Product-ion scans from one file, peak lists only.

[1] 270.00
# over 20%
73.0000, 116.0000, 77.0000
# 5 to 20%
147.0000, 75.0000, 117.0000, 74.0000, 79.0000, 100.0000, 134.0000, 70.0000, 130.0000
# up to 5%
72.0000, 103.0000, 118.0000, 190.0000, 148.0000, 86.0000, 107.0000, 131.0000, 133.0000, 88.0000, 76.0000, 78.0000, 101.0000, 102.0000, 110.0000, 128.0000, 149.0000, 94.0000, 71.0000, 115.0000, 87.0000, 184.0000, 114.0000, 218.0000

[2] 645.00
# over 20%
73.0000, 102.0000, 79.0000, 77.0000, 147.0000, 75.0000
# 5 to 20%
103.0000, 86.0000, 74.0000, 146.0000, 130.0000, 134.0000, 72.0000, 78.0000, 107.0000
# up to 5%
148.0000, 76.0000, 87.0000, 204.0000, 176.0000, 70.0000, 100.0000, 104.0000, 88.0000, 89.0000, 110.0000, 80.0000, 84.0000, 116.0000, 191.0000, 119.0000, 132.0000, 133.0000, 93.0000, 101.0000, 131.0000

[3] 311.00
# over 20%
158.0000, 73.0000
# 5 to 20%
218.0000, 100.0000, 159.0000, 147.0000, 74.0000, 86.0000
# up to 5%
160.0000, 75.0000, 232.0000, 133.0000, 128.0000, 103.0000, 142.0000, 114.0000, 72.0000, 148.0000, 132.0000, 129.0000, 170.0000, 84.0000, 101.0000, 149.0000, 70.0000, 85.0000, 90.0000, 98.0000, 143.0000, 233.0000

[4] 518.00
# over 20%
73.0000, 217.0000
# 5 to 20%
147.0000, 75.0000, 103.0000, 74.0000, 133.0000, 129.0000, 189.0000, 218.0000
# up to 5%
117.0000, 219.0000, 205.0000, 204.0000, 148.0000, 149.0000, 81.0000, 131.0000, 143.0000, 191.0000, 305.0000, 243.0000, 101.0000, 333.0000, 72.0000, 334.0000, 245.0000, 77.0000, 89.0000, 190.0000, 97.0000, 244.0000, 335.0000, 104.0000, 130.0000, 102.0000

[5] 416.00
# over 20%
73.0000, 103.0000
# 5 to 20%
147.0000, 217.0000, 75.0000, 74.0000, 89.0000, 84.0000
# up to 5%
117.0000, 307.0000, 133.0000, 218.0000, 129.0000, 114.0000, 104.0000, 148.0000, 105.0000, 131.0000, 72.0000, 149.0000, 189.0000, 205.0000, 101.0000, 219.0000, 308.0000, 77.0000, 204.0000, 191.0000, 277.0000

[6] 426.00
# over 20%
73.0000, 147.0000
# 5 to 20%
205.0000, 319.0000, 160.0000, 103.0000, 129.0000, 74.0000, 117.0000, 217.0000, 157.0000, 75.0000, 133.0000, 89.0000
# up to 5%
148.0000, 320.0000, 206.0000, 105.0000, 131.0000, 149.0000, 204.0000, 189.0000, 229.0000, 161.0000, 321.0000, 130.0000, 207.0000, 101.0000, 218.0000, 191.0000, 114.0000, 143.0000, 158.0000, 100.0000, 104.0000

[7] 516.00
# over 20%
73.0000, 147.0000
# 5 to 20%
205.0000, 319.0000, 160.0000, 103.0000, 129.0000, 74.0000, 117.0000, 217.0000, 75.0000, 157.0000, 133.0000, 89.0000
# up to 5%
148.0000, 320.0000, 206.0000, 105.0000, 131.0000, 149.0000, 189.0000, 204.0000, 161.0000, 229.0000, 321.0000, 130.0000, 207.0000, 101.0000, 191.0000, 218.0000, 114.0000, 143.0000, 158.0000, 100.0000

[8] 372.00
# over 20%
73.0000
# 5 to 20%
147.0000, 103.0000, 75.0000, 205.0000, 74.0000, 160.0000, 89.0000, 129.0000, 319.0000, 117.0000, 133.0000
# up to 5%
217.0000, 157.0000, 148.0000, 131.0000, 320.0000, 149.0000, 206.0000, 72.0000, 204.0000, 101.0000, 105.0000, 161.0000, 189.0000, 100.0000, 104.0000, 130.0000, 229.0000

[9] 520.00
# over 20%
73.0000, 217.0000, 147.0000
# 5 to 20%
75.0000, 103.0000, 74.0000, 133.0000, 129.0000, 189.0000
# up to 5%
218.0000, 117.0000, 205.0000, 219.0000, 204.0000, 148.0000, 81.0000, 149.0000, 131.0000, 143.0000, 191.0000, 305.0000, 243.0000, 101.0000, 333.0000, 334.0000, 72.0000, 245.0000, 77.0000, 89.0000, 190.0000, 97.0000, 244.0000, 335.0000, 104.0000, 102.0000, 130.0000

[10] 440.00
# over 20%
73.0000, 103.0000
# 5 to 20%
147.0000, 217.0000, 74.0000, 89.0000, 75.0000, 349.0000, 117.0000, 133.0000, 201.0000
# up to 5%
186.0000, 148.0000, 172.0000, 129.0000, 350.0000, 104.0000, 131.0000, 218.0000, 149.0000, 189.0000, 205.0000, 84.0000, 72.0000, 101.0000, 191.0000, 204.0000, 105.0000, 187.0000, 307.0000, 219.0000, 277.0000, 202.0000, 276.0000, 351.0000

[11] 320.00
# over 20%
71.0000, 85.0000, 99.0000
# 5 to 20%
113.0000, 70.0000, 83.0000, 97.0000, 127.0000, 84.0000, 98.0000, 141.0000, 112.0000, 111.0000, 126.0000, 82.0000, 155.0000, 86.0000
# up to 5%
72.0000, 140.0000, 96.0000, 169.0000, 154.0000, 268.0000, 125.0000, 100.0000, 183.0000, 168.0000, 81.0000, 110.0000, 197.0000, 211.0000, 182.0000, 114.0000, 128.0000, 196.0000, 124.0000

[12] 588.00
# over 20%
73.0000, 147.0000
# 5 to 20%
205.0000, 103.0000, 319.0000, 160.0000, 74.0000, 129.0000, 117.0000, 217.0000, 75.0000, 89.0000, 133.0000, 157.0000
# up to 5%
148.0000, 320.0000, 206.0000, 149.0000, 131.0000, 204.0000, 161.0000, 189.0000, 105.0000, 229.0000, 321.0000, 207.0000, 100.0000, 104.0000, 130.0000, 101.0000, 218.0000, 143.0000

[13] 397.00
# over 20%
73.0000, 147.0000
# 5 to 20%
205.0000, 103.0000, 319.0000, 129.0000, 74.0000, 117.0000, 89.0000, 157.0000, 160.0000, 75.0000, 217.0000, 133.0000
# up to 5%
320.0000, 148.0000, 206.0000, 189.0000, 131.0000, 149.0000, 204.0000, 229.0000, 321.0000, 105.0000, 130.0000, 207.0000, 101.0000, 161.0000, 100.0000, 218.0000, 104.0000, 143.0000

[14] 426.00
# over 20%
73.0000, 147.0000
# 5 to 20%
205.0000, 103.0000, 319.0000, 129.0000, 74.0000, 117.0000, 217.0000, 157.0000, 89.0000, 75.0000, 160.0000, 133.0000
# up to 5%
148.0000, 320.0000, 206.0000, 189.0000, 131.0000, 149.0000, 204.0000, 229.0000, 105.0000, 321.0000, 101.0000, 104.0000, 130.0000, 161.0000, 207.0000, 218.0000, 100.0000, 143.0000

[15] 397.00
# over 20%
73.0000, 147.0000
# 5 to 20%
103.0000, 205.0000, 319.0000, 160.0000, 129.0000, 74.0000, 117.0000, 89.0000, 217.0000, 75.0000, 157.0000, 133.0000
# up to 5%
148.0000, 320.0000, 206.0000, 131.0000, 189.0000, 204.0000, 149.0000, 105.0000, 229.0000, 161.0000, 321.0000, 101.0000, 104.0000, 218.0000, 207.0000, 130.0000, 100.0000, 143.0000, 191.0000

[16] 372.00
# over 20%
73.0000
# 5 to 20%
147.0000, 103.0000, 75.0000, 205.0000, 74.0000, 89.0000, 117.0000, 129.0000, 319.0000, 71.0000, 217.0000
# up to 5%
133.0000, 160.0000, 157.0000, 85.0000, 148.0000, 72.0000, 131.0000, 320.0000, 149.0000, 206.0000, 70.0000, 83.0000, 105.0000, 189.0000, 204.0000, 101.0000, 99.0000, 104.0000, 100.0000, 218.0000, 130.0000, 161.0000, 229.0000

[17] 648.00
# over 20%
192.0000, 165.0000, 207.0000
# 5 to 20%
193.0000, 111.0000, 166.0000, 135.0000, 75.0000, 99.0000, 79.0000, 83.0000
# up to 5%
96.0000, 70.0000, 92.0000, 208.0000, 81.0000, 95.0000, 138.0000, 119.0000, 85.0000, 151.0000, 97.0000, 194.0000, 78.0000, 93.0000, 91.0000, 80.0000, 162.0000, 108.0000, 107.0000, 134.0000, 150.0000, 176.0000, 117.0000, 167.0000, 82.0000

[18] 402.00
# over 20%
174.0000, 73.0000, 86.0000
# 5 to 20%
175.0000, 100.0000, 176.0000, 74.0000, 71.0000, 85.0000
# up to 5%
75.0000, 179.0000, 338.0000, 130.0000, 149.0000, 87.0000, 117.0000, 131.0000, 99.0000, 101.0000, 70.0000, 91.0000, 72.0000, 102.0000, 163.0000, 177.0000, 339.0000, 116.0000, 250.0000, 77.0000, 89.0000, 113.0000, 164.0000, 133.0000, 83.0000, 135.0000, 264.0000

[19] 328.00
# over 20%
73.0000, 174.0000, 86.0000, 147.0000
# 5 to 20%
100.0000, 133.0000, 175.0000, 75.0000, 74.0000, 248.0000
# up to 5%
176.0000, 117.0000, 131.0000, 87.0000, 101.0000, 148.0000, 72.0000, 102.0000, 130.0000, 77.0000, 249.0000, 276.0000, 158.0000, 103.0000, 134.0000, 149.0000, 70.0000, 116.0000, 88.0000, 119.0000, 71.0000, 144.0000, 132.0000, 250.0000

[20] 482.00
# over 20%
73.0000, 147.0000
# 5 to 20%
103.0000, 205.0000, 319.0000, 160.0000, 129.0000, 74.0000, 217.0000, 117.0000, 89.0000, 75.0000, 133.0000, 157.0000
# up to 5%
148.0000, 320.0000, 206.0000, 131.0000, 189.0000, 149.0000, 204.0000, 161.0000, 229.0000, 105.0000, 218.0000, 100.0000, 104.0000, 130.0000, 207.0000, 321.0000, 101.0000, 143.0000, 191.0000

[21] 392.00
# over 20%
73.0000, 75.0000
# 5 to 20%
147.0000, 74.0000, 338.0000, 249.0000, 308.0000, 323.0000, 293.0000, 281.0000, 89.0000
# up to 5%
221.0000, 219.0000, 191.0000, 175.0000, 117.0000, 77.0000, 207.0000, 145.0000, 339.0000, 160.0000, 179.0000, 218.0000, 309.0000, 324.0000, 115.0000, 133.0000, 148.0000, 203.0000, 279.0000, 190.0000, 294.0000, 76.0000, 161.0000, 250.0000, 341.0000

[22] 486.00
# over 20%
73.0000, 156.0000, 174.0000
# 5 to 20%
100.0000, 86.0000, 128.0000, 74.0000, 75.0000, 147.0000, 230.0000, 317.0000, 88.0000, 115.0000, 175.0000
# up to 5%
157.0000, 130.0000, 102.0000, 114.0000, 131.0000, 133.0000, 112.0000, 154.0000, 200.0000, 117.0000, 176.0000, 72.0000, 84.0000, 140.0000, 158.0000, 132.0000, 146.0000, 129.0000, 318.0000, 101.0000, 103.0000, 148.0000

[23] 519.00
# over 20%
73.0000, 147.0000
# 5 to 20%
217.0000, 75.0000, 103.0000, 74.0000, 133.0000, 129.0000, 189.0000, 204.0000, 117.0000
# up to 5%
81.0000, 219.0000, 148.0000, 205.0000, 243.0000, 149.0000, 71.0000, 97.0000, 131.0000, 218.0000, 191.0000, 85.0000, 143.0000, 333.0000, 101.0000, 72.0000, 77.0000, 89.0000, 190.0000, 305.0000, 130.0000, 102.0000, 230.0000, 245.0000, 334.0000

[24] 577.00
# over 20%
73.0000, 147.0000
# 5 to 20%
217.0000, 75.0000, 103.0000, 74.0000, 133.0000, 129.0000, 189.0000, 204.0000
# up to 5%
117.0000, 81.0000, 219.0000, 148.0000, 205.0000, 243.0000, 71.0000, 149.0000, 97.0000, 131.0000, 218.0000, 191.0000, 85.0000, 143.0000, 333.0000, 101.0000, 72.0000, 77.0000, 89.0000, 190.0000, 305.0000, 102.0000, 130.0000, 230.0000, 334.0000, 220.0000

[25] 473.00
# over 20%
73.0000, 147.0000
# 5 to 20%
103.0000, 217.0000, 319.0000, 205.0000, 117.0000, 129.0000, 74.0000, 75.0000, 157.0000, 133.0000, 320.0000
# up to 5%
148.0000, 218.0000, 191.0000, 189.0000, 204.0000, 206.0000, 307.0000, 149.0000, 321.0000, 131.0000, 89.0000, 229.0000, 231.0000, 104.0000, 207.0000, 219.0000, 101.0000, 72.0000, 331.0000, 83.0000, 143.0000, 130.0000, 221.0000

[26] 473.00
# over 20%
73.0000, 217.0000, 147.0000, 103.0000
# 5 to 20%
205.0000, 117.0000, 319.0000, 75.0000, 74.0000, 218.0000, 129.0000, 307.0000, 133.0000, 191.0000
# up to 5%
148.0000, 157.0000, 204.0000, 189.0000, 219.0000, 149.0000, 320.0000, 131.0000, 206.0000, 89.0000, 104.0000, 308.0000, 231.0000, 331.0000, 101.0000, 72.0000, 207.0000, 143.0000, 321.0000, 97.0000, 277.0000, 105.0000

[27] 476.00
# over 20%
73.0000, 333.0000
# 5 to 20%
147.0000, 160.0000, 74.0000, 75.0000, 334.0000, 143.0000
# up to 5%
133.0000, 189.0000, 89.0000, 335.0000, 103.0000, 217.0000, 148.0000, 171.0000, 161.0000, 131.0000, 149.0000, 204.0000, 219.0000, 105.0000, 129.0000, 191.0000, 305.0000, 423.0000, 72.0000, 102.0000, 221.0000, 190.0000, 364.0000

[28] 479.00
# over 20%
102.0000, 73.0000, 147.0000, 75.0000, 115.0000
# 5 to 20%
142.0000, 100.0000, 103.0000, 74.0000, 148.0000, 232.0000, 216.0000, 116.0000, 72.0000
# up to 5%
86.0000, 149.0000, 143.0000, 104.0000, 87.0000, 133.0000, 76.0000, 77.0000, 98.0000, 117.0000, 85.0000, 131.0000, 84.0000, 218.0000, 101.0000, 144.0000, 99.0000, 156.0000, 233.0000, 70.0000, 217.0000, 114.0000

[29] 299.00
# over 20%
130.0000, 73.0000, 75.0000
# 5 to 20%
77.0000, 129.0000, 247.0000, 102.0000, 103.0000, 131.0000, 128.0000, 74.0000, 76.0000
# up to 5%
188.0000, 232.0000, 203.0000, 101.0000, 248.0000, 204.0000, 78.0000, 116.0000, 186.0000, 157.0000, 202.0000, 104.0000, 144.0000

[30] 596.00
# over 20%
73.0000, 75.0000, 219.0000, 293.0000, 249.0000, 308.0000
# 5 to 20%
74.0000, 294.0000, 179.0000, 220.0000, 115.0000, 250.0000, 309.0000, 139.0000, 147.0000, 203.0000, 175.0000, 89.0000, 77.0000, 102.0000
# up to 5%
76.0000, 135.0000, 191.0000, 233.0000, 295.0000, 133.0000, 91.0000, 101.0000, 192.0000, 145.0000, 251.0000, 88.0000, 149.0000, 223.0000, 117.0000, 90.0000
